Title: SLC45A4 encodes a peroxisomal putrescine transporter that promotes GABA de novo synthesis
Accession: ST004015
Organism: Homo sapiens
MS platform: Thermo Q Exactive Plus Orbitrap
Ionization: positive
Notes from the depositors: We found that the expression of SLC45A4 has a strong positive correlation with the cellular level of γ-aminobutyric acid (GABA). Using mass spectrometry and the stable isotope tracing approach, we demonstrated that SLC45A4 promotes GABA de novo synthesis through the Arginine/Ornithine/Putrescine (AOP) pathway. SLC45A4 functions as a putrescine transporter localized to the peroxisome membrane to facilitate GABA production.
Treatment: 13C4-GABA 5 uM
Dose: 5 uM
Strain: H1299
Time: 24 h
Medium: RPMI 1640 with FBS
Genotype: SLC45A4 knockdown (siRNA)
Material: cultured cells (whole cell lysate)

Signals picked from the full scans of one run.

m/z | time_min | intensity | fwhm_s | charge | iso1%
283.008 | 8.50 | 4.6e4 | 33 | - | -
317.980 | 8.50 | 3.7e4 | 23 | - | -
420.970 | 8.50 | 8.6e4 | 42 | - | -
213.970 | 8.51 | 1.5e5 | 38 | - | -
574.921 | 8.52 | 3.4e4 | 15 | - | -
414.953 | 8.52 | 8.8e4 | 27 | - | -
240.003 | 8.52 | 6.0e4 | 27 | - | -
214.953 | 8.53 | 7.4e4 | 28 | - | -
326.998 | 8.53 | 4.6e4 | 30 | - | -
386.278 | 8.53 | 3.4e4 | 10 | - | -
142.035 | 8.53 | 1.1e5 | 82 | - | -
125.025 | 8.54 | 3.9e4 | 36 | - | -
136.078 | 8.55 | 2.4e5 | 8 | - | -
190.071 | 8.55 | 1.4e5 | 6 | - | -
189.087 | 8.56 | 2.1e5 | 7 | - | -
314.031 | 8.56 | 5.8e4 | 6 | - | -
623.036 | 8.57 | 3.9e4 | 7 | - | -
285.076 | 8.57 | 1.7e5 | 7 | - | -
320.065 | 8.57 | 1.2e5 | 6 | - | -
279.038 | 8.57 | 8.2e4 | 7 | - | -
327.106 | 8.57 | 3.4e4 | 5 | - | -
345.097 | 8.58 | 1.7e5 | 7 | - | -
149.060 | 8.58 | 9.7e4 | 1 | - | -
269.099 | 8.58 | 7.4e4 | 6 | - | -
339.059 | 8.58 | 6.4e4 | 7 | - | -
209.090 | 8.58 | 6.2e4 | 5 | - | -
443.065 | 8.58 | 4.5e4 | 7 | - | -
273.189 | 8.58 | 3.9e4 | 56 | - | -
484.092 | 8.58 | 3.4e4 | 3 | - | -
326.102 | 8.59 | 2.7e5 | 7 | - | -
367.079 | 8.59 | 5.6e4 | 7 | - | -
205.993 | 8.59 | 4.8e4 | 43 | - | -
541.033 | 8.60 | 6.0e4 | 8 | - | -
424.070 | 8.60 | 4.3e4 | 7 | - | -
365.135 | 8.60 | 4.0e4 | 15 | - | -
149.060 | 8.62 | 9.4e4 | 3 | - | -
325.019 | 8.62 | 6.6e4 | 29 | - | -
342.000 | 8.63 | 4.4e4 | 32 | - | -
80.989 | 8.64 | 4.3e4 | 68 | - | -
227.069 | 8.65 | 7.6e4 | 61 | - | -
282.013 | 8.65 | 6.6e4 | 59 | - | -
162.005 | 8.65 | 4.2e4 | 34 | - | -
240.999 | 8.65 | 3.7e4 | 39 | - | -
361.970 | 8.65 | 3.5e4 | 23 | - | -
185.046 | 8.66 | 4.9e4 | 60 | - | -
172.943 | 8.66 | 3.8e4 | 32 | - | -
352.996 | 8.67 | 4.9e4 | 6 | - | -
455.980 | 8.68 | 2.3e5 | 26 | - | -
202.056 | 8.68 | 9.8e4 | 63 | - | -
340.021 | 8.68 | 6.6e4 | 29 | - | -
226.073 | 8.68 | 5.6e4 | 60 | - | -
413.018 | 8.68 | 4.4e4 | 6 | - | -
301.983 | 8.68 | 4.0e4 | 30 | - | -
281.029 | 8.68 | 1.5e5 | 31 | - | -
574.922 | 8.68 | 3.4e4 | 7 | - | -
457.959 | 8.69 | 1.3e5 | 25 | - | -
315.049 | 8.69 | 1.3e5 | 6 | - | -
296.005 | 8.69 | 1.1e5 | 6 | - | -
149.060 | 8.69 | 1.0e5 | 4 | - | -
296.055 | 8.69 | 9.9e4 | 5 | - | -
255.028 | 8.69 | 1.9e5 | 5 | - | -
323.040 | 8.69 | 1.0e5 | 34 | - | -
233.077 | 8.69 | 7.3e4 | 6 | - | -
274.023 | 8.69 | 4.8e4 | 5 | - | -
316.985 | 8.69 | 3.6e4 | 21 | - | -
469.959 | 8.69 | 3.5e4 | 5 | - | -
155.154 | 8.70 | 3.9e4 | 101 | - | -
88.113 | 8.70 | 1.2e5 | 132 | - | -
149.060 | 8.71 | 1.1e5 | 1 | - | -
168.052 | 8.71 | 4.5e4 | 56 | - | -
361.055 | 8.73 | 6.1e4 | 4 | - | -
523.967 | 8.73 | 4.3e4 | 16 | - | -
112.076 | 8.74 | 3.4e4 | 50 | - | -
186.043 | 8.75 | 6.4e4 | 62 | - | -
441.964 | 8.75 | 4.9e4 | 8 | - | -
365.978 | 8.75 | 8.4e4 | 13 | - | -
407.005 | 8.76 | 7.7e4 | 10 | - | -
467.013 | 8.76 | 3.6e4 | 5 | - | -
352.305 | 8.76 | 3.4e4 | 10 | - | -
482.991 | 8.76 | 6.9e4 | 8 | - | -
317.994 | 8.76 | 3.7e4 | 3 | - | -
203.223 | 8.77 | 1.1e5 | 17 | - | -
343.996 | 8.77 | 8.2e4 | 7 | - | -
266.520 | 8.77 | 7.5e4 | 6 | - | -
361.183 | 8.77 | 7.1e4 | 18 | - | -
338.507 | 8.77 | 6.7e4 | 5 | - | -
188.128 | 8.77 | 5.6e4 | 33 | - | -
283.975 | 8.77 | 5.4e4 | 8 | - | -
463.507 | 8.77 | 4.0e4 | 3 | - | -
326.981 | 8.77 | 3.8e4 | 7 | - | -
325.001 | 8.77 | 2.0e5 | 9 | - | -
299.020 | 8.77 | 1.0e5 | 5 | 2 | 29
186.007 | 8.77 | 1.0e5 | 7 | - | -
306.049 | 8.77 | 6.2e4 | 8 | - | -
211.056 | 8.77 | 5.5e4 | 8 | - | -
252.032 | 8.77 | 5.1e4 | 10 | - | -
540.043 | 8.77 | 5.0e4 | 5 | - | -
211.012 | 8.77 | 4.8e4 | 14 | - | -
350.001 | 8.77 | 4.1e4 | 11 | - | -
278.507 | 8.77 | 3.9e4 | 5 | - | -
404.017 | 8.77 | 3.7e4 | 6 | - | -
363.018 | 8.77 | 3.5e4 | 3 | - | -
371.007 | 8.78 | 2.4e5 | 5 | - | -
412.033 | 8.78 | 1.5e5 | 5 | - | -
387.002 | 8.78 | 1.2e5 | 9 | - | -
317.083 | 8.78 | 1.1e5 | 5 | - | -
556.007 | 8.78 | 7.8e4 | 5 | - | -
468.975 | 8.78 | 7.1e4 | 6 | - | -
131.034 | 8.78 | 7.0e4 | 7 | - | -
703.059 | 8.78 | 6.6e4 | 4 | - | -
502.097 | 8.78 | 6.6e4 | 4 | - | -
117.066 | 8.78 | 6.6e4 | 9 | - | -
252.082 | 8.78 | 4.6e4 | 9 | - | -
415.050 | 8.78 | 4.3e4 | 3 | - | -
111.056 | 8.78 | 4.0e4 | 70 | - | -
282.991 | 8.78 | 3.8e4 | 6 | - | -
510.001 | 8.78 | 3.8e4 | 6 | - | -
537.033 | 8.78 | 3.8e4 | 2 | - | -
170.042 | 8.79 | 1.6e5 | 5 | - | -
352.033 | 8.79 | 1.4e5 | 5 | - | -
431.028 | 8.79 | 1.4e5 | 6 | - | -
176.084 | 8.79 | 5.9e4 | 9 | - | -
741.006 | 8.79 | 4.9e4 | 3 | - | -
345.975 | 8.79 | 4.5e4 | 8 | - | -
324.018 | 8.79 | 4.4e4 | 10 | - | -
136.078 | 8.79 | 2.4e5 | 4 | - | -
192.024 | 8.79 | 7.7e4 | 8 | - | -
665.113 | 8.79 | 6.6e4 | 4 | - | -
155.043 | 8.79 | 4.9e4 | 7 | - | -
502.081 | 8.79 | 4.0e4 | 4 | - | -
480.113 | 8.80 | 2.6e5 | 4 | 1 | 16
355.042 | 8.80 | 2.5e5 | 6 | 1 | 14
230.051 | 8.80 | 1.9e5 | 7 | - | -
149.057 | 8.80 | 1.8e5 | 6 | - | -
171.076 | 8.80 | 1.5e5 | 7 | - | -
366.028 | 8.80 | 1.3e5 | 7 | - | -
385.023 | 8.80 | 1.3e5 | 9 | - | -
365.105 | 8.80 | 4.5e4 | 9 | - | -
391.520 | 8.80 | 4.5e4 | 2 | - | -
392.989 | 8.80 | 4.4e4 | 6 | - | -
377.024 | 8.80 | 3.9e4 | 5 | - | -
264.039 | 8.80 | 3.6e4 | 7 | - | -
388.981 | 8.80 | 3.4e4 | 3 | - | -
309.036 | 8.80 | 8.7e4 | 10 | - | -
368.007 | 8.80 | 5.2e4 | 7 | - | -
269.063 | 8.80 | 4.9e4 | 9 | - | -
339.064 | 8.80 | 3.7e4 | 3 | - | -
258.169 | 8.80 | 3.5e4 | 59 | - | -
86.097 | 8.81 | 6.6e4 | 141 | - | -
249.016 | 8.81 | 5.7e4 | 10 | - | -
258.110 | 8.81 | 1.2e5 | 8 | - | -
150.067 | 8.81 | 4.4e4 | 7 | - | -
259.534 | 8.81 | 3.9e4 | 3 | - | -
484.970 | 8.81 | 3.8e4 | 10 | - | -
89.080 | 8.82 | 5.9e4 | 442 | - | -
289.992 | 8.82 | 5.6e4 | 18 | - | -
434.016 | 8.82 | 5.3e4 | 7 | - | -
222.112 | 8.82 | 4.8e4 | 51 | - | -
85.029 | 8.82 | 4.4e4 | 7 | - | -
451.022 | 8.82 | 4.3e4 | 4 | - | -
223.052 | 8.82 | 3.8e4 | 69 | - | -
80.050 | 8.82 | 3.8e4 | 35 | - | -
524.548 | 8.82 | 3.5e4 | 4 | - | -
136.078 | 8.82 | 2.3e5 | 4 | - | -
390.227 | 8.82 | 1.1e5 | 10 | - | -
358.522 | 8.82 | 1.0e5 | 5 | 2 | 29
678.090 | 8.82 | 9.1e4 | 5 | - | -
515.074 | 8.82 | 7.5e4 | 6 | - | -
148.096 | 8.82 | 6.1e4 | 14 | - | -
174.149 | 8.82 | 3.9e4 | 83 | - | -
432.049 | 8.83 | 6.0e4 | 4 | - | -
326.022 | 8.83 | 4.7e4 | 7 | - | -
83.050 | 8.83 | 3.7e4 | 13 | - | -
90.526 | 8.83 | 3.6e4 | 12 | - | -
398.009 | 8.83 | 3.5e4 | 3 | - | -
477.113 | 8.83 | 3.5e4 | 4 | - | -
512.064 | 8.84 | 4.7e4 | 4 | - | -
143.081 | 8.84 | 3.7e4 | 195 | - | -
406.279 | 8.84 | 1.2e5 | 18 | - | -
531.037 | 8.85 | 1.7e5 | 6 | 1 | 20
369.004 | 8.85 | 1.2e5 | 9 | - | -
438.537 | 8.85 | 6.6e4 | 6 | - | -
147.984 | 8.85 | 5.5e4 | 9 | - | -
156.077 | 8.85 | 3.9e4 | 11 | - | -
339.549 | 8.85 | 3.5e4 | 3 | - | -
337.104 | 8.85 | 3.4e4 | 2 | - | -
168.052 | 8.85 | 3.4e4 | 32 | - | -
189.019 | 8.86 | 1.8e5 | 10 | - | -
250.941 | 8.86 | 1.5e5 | 6 | - | -
553.019 | 8.86 | 3.5e4 | 3 | - | -
356.075 | 8.86 | 1.2e5 | 10 | - | -
653.121 | 8.86 | 1.1e5 | 7 | - | -
420.278 | 8.86 | 1.0e5 | 36 | - | -
366.144 | 8.86 | 1.0e5 | 6 | - | -
237.911 | 8.86 | 8.3e4 | 5 | - | -
149.013 | 8.86 | 7.9e4 | 9 | - | -
103.956 | 8.86 | 7.0e4 | 8 | - | -
279.950 | 8.86 | 4.9e4 | 6 | - | -
419.564 | 8.86 | 4.4e4 | 5 | - | -
457.511 | 8.86 | 4.0e4 | 4 | - | -
